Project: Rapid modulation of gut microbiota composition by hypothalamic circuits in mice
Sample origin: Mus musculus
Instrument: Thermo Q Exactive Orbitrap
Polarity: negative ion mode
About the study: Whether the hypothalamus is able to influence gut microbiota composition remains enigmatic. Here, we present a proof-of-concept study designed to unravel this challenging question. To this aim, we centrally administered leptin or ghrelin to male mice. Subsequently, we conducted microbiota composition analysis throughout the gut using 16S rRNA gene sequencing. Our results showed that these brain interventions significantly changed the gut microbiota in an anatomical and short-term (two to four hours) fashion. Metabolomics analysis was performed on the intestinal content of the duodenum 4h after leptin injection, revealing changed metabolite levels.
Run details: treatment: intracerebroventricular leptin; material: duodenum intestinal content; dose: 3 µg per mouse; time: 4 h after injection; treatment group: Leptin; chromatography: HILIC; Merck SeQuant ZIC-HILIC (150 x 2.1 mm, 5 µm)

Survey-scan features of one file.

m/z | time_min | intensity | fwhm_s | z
187.8618 | 16.78 | 1.3e6 | 16 | -
162.8402 | 16.78 | 9.2e5 | 16 | -
189.8588 | 16.78 | 9.1e5 | 16 | -
91.0043 | 16.88 | 2.2e8 | 22 | 1
128.0366 | 16.88 | 3.1e6 | 41 | -
89.0251 | 16.94 | 4.1e6 | 196 | -
93.0086 | 17.04 | 2.3e6 | 74 | -
91.0016 | 17.10 | 1.7e6 | 48 | -
92.0077 | 17.26 | 5.5e6 | 42 | -
61.9883 | 17.31 | 6.4e6 | 77 | -
91.0044 | 17.58 | 2.3e8 | 55 | -
146.9672 | 17.74 | 7.5e6 | 90 | -
160.8431 | 17.95 | 2.3e6 | 42 | -
91.0044 | 18.11 | 2.4e8 | 23 | 1
162.8402 | 18.11 | 2.9e6 | 48 | -
160.8431 | 18.17 | 3.0e6 | 45 | -
91.0044 | 18.22 | 2.2e8 | 13 | 1
61.9882 | 18.27 | 5.9e6 | 13 | -
112.0529 | 18.27 | 1.7e6 | 132 | -
61.9883 | 18.49 | 5.5e6 | 16 | -
128.0366 | 18.71 | 2.1e6 | 26 | -
160.8431 | 18.97 | 2.9e6 | 19 | -
61.9883 | 19.03 | 5.9e6 | 100 | -
162.8402 | 19.19 | 3.9e6 | 83 | -
164.8371 | 19.19 | 1.2e6 | 83 | -
135.0326 | 19.34 | 9.4e5 | 890 | -
91.0044 | 19.40 | 2.2e8 | 13 | 1
91.0043 | 19.51 | 2.5e8 | 19 | 1
128.0366 | 19.51 | 4.4e6 | 51 | -
214.8806 | 19.51 | 2.6e6 | 109 | -
187.8619 | 19.56 | 7.2e6 | 109 | 1
80.9753 | 19.67 | 1.2e6 | 356 | -
146.9672 | 19.83 | 7.9e6 | 141 | -
91.0044 | 19.88 | 2.4e8 | 58 | -
93.0086 | 19.88 | 2.4e6 | 19 | -
91.0044 | 19.99 | 2.3e8 | 10 | -
128.0368 | 20.26 | 2.5e6 | 23 | -
174.9570 | 20.47 | 3.4e6 | 39 | 1
92.0077 | 20.69 | 5.4e6 | 26 | -
91.0017 | 20.80 | 1.8e6 | 61 | -
